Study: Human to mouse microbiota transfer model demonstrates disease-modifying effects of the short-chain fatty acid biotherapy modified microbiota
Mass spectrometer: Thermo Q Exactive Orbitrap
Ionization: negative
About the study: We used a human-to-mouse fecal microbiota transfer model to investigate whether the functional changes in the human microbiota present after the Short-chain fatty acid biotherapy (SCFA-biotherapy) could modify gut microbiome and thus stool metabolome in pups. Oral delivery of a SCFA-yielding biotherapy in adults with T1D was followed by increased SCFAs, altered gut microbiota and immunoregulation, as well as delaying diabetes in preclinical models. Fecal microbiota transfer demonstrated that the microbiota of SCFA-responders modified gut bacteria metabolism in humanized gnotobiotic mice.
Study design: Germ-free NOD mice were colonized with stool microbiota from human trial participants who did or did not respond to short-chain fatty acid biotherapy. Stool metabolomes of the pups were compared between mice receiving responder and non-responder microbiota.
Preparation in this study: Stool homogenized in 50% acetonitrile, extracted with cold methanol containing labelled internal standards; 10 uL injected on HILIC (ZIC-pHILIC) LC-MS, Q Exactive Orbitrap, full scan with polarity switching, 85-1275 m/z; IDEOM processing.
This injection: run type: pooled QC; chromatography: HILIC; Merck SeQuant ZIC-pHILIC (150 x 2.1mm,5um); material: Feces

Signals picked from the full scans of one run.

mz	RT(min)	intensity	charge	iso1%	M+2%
313.140	8.89	2.6e5	-	-	-
157.014	8.90	1.9e6	-	-	-
428.085	8.90	1.1e6	2	51	-
355.149	8.90	6.7e5	-	-	-
169.070	8.90	4.3e5	-	-	-
368.099	8.90	3.7e5	-	-	-
276.087	8.90	3.4e5	-	-	-
351.039	8.90	3.3e5	-	-	-
304.083	8.90	2.7e5	-	-	-
255.099	8.92	2.0e6	1	11	-
174.077	8.92	1.3e6	-	-	-
283.142	8.92	1.2e6	-	-	-
232.028	8.92	6.4e5	-	-	-
378.166	8.92	3.9e5	-	-	-
465.151	8.92	3.6e5	-	-	-
317.197	8.92	3.6e5	-	-	-
207.066	8.92	3.4e5	-	-	-
351.120	8.92	3.1e5	-	-	-
289.093	8.93	2.6e6	1	15	-
193.017	8.93	1.1e6	-	-	-
219.051	8.93	9.9e5	-	-	-
346.114	8.93	5.5e5	-	-	-
161.060	8.93	5.0e5	-	-	-
161.035	8.93	3.8e5	-	-	-
161.071	8.93	3.4e5	-	-	-
381.167	8.93	3.4e5	-	-	-
161.023	8.93	3.4e5	-	-	-
486.210	8.93	3.2e5	-	-	-
242.013	8.93	2.6e5	-	-	-
233.067	8.95	2.5e6	-	-	-
281.066	8.95	9.0e5	-	-	-
264.018	8.95	5.2e5	-	-	-
344.183	8.95	4.3e5	-	-	-
329.115	8.95	3.3e5	-	-	-
198.023	8.96	3.7e5	-	-	-
147.066	8.98	2.6e6	-	-	-
298.107	8.98	7.7e5	-	-	-
254.115	8.98	3.6e5	-	-	-
236.079	8.98	3.5e5	-	-	-
413.582	8.98	3.4e5	-	-	-
217.036	8.98	3.0e5	-	-	-
145.066	8.99	9.1e5	-	-	-
197.082	8.99	4.1e5	-	-	-
224.985	8.99	3.2e5	-	-	-
179.057	8.99	3.1e5	-	-	-
173.082	9.01	1.8e6	-	-	-
188.056	9.01	1.6e6	-	-	-
109.029	9.01	7.4e5	-	-	-
144.030	9.01	5.1e5	-	-	-
376.152	9.01	4.7e5	-	-	-
382.162	9.02	1.6e6	1	21	-
130.051	9.02	6.8e5	-	-	-
230.066	9.02	6.4e5	-	-	-
398.169	9.02	3.7e5	-	-	-
133.058	9.02	3.2e5	-	-	-
316.083	9.02	2.9e5	-	-	-
232.119	9.04	6.7e5	-	-	-
437.156	9.04	4.6e5	-	-	-
229.119	9.04	3.4e5	-	-	-
279.135	9.04	2.7e5	-	-	-
637.140	9.04	2.7e5	-	-	-
229.036	9.05	1.4e6	-	-	-
267.110	9.05	1.0e6	-	-	-
318.066	9.05	5.2e5	-	-	-
557.143	9.05	3.5e5	-	-	-
415.172	9.05	3.1e5	-	-	-
392.183	9.05	2.7e5	-	-	-
115.040	9.07	1.4e6	-	-	-
207.087	9.07	1.2e6	-	-	-
129.019	9.07	1.1e6	-	-	-
209.082	9.07	7.0e5	-	-	-
229.098	9.07	6.6e5	-	-	-
228.135	9.07	3.8e5	-	-	-
276.100	9.07	3.4e5	-	-	-
258.155	9.07	3.1e5	-	-	-
435.178	9.07	3.0e5	-	-	-
174.041	9.07	3.0e5	-	-	-
209.057	9.07	2.8e5	-	-	-
267.124	9.08	1.0e6	-	-	-
294.146	9.08	4.9e5	-	-	-
150.042	9.08	4.2e5	-	-	-
353.134	9.08	3.2e5	-	-	-
239.041	9.10	5.1e5	-	-	-
117.019	9.12	1.5e6	-	-	-
156.030	9.12	1.0e6	-	-	-
184.044	9.12	8.6e5	-	-	-
413.080	9.12	6.6e5	-	-	-
219.740	9.12	6.0e5	-	-	-
177.056	9.12	5.8e5	-	-	-
230.029	9.12	5.0e5	-	-	-
177.077	9.12	4.7e5	-	-	-
388.172	9.12	2.7e5	-	-	-
179.046	9.13	1.1e6	-	-	-
266.103	9.13	1.0e6	-	-	-
330.616	9.13	9.8e5	-	-	-
261.109	9.13	8.2e5	-	-	-
256.130	9.13	6.7e5	-	-	-
222.078	9.13	5.4e5	-	-	-
325.141	9.13	4.1e5	-	-	-
269.151	9.13	3.4e5	-	-	-
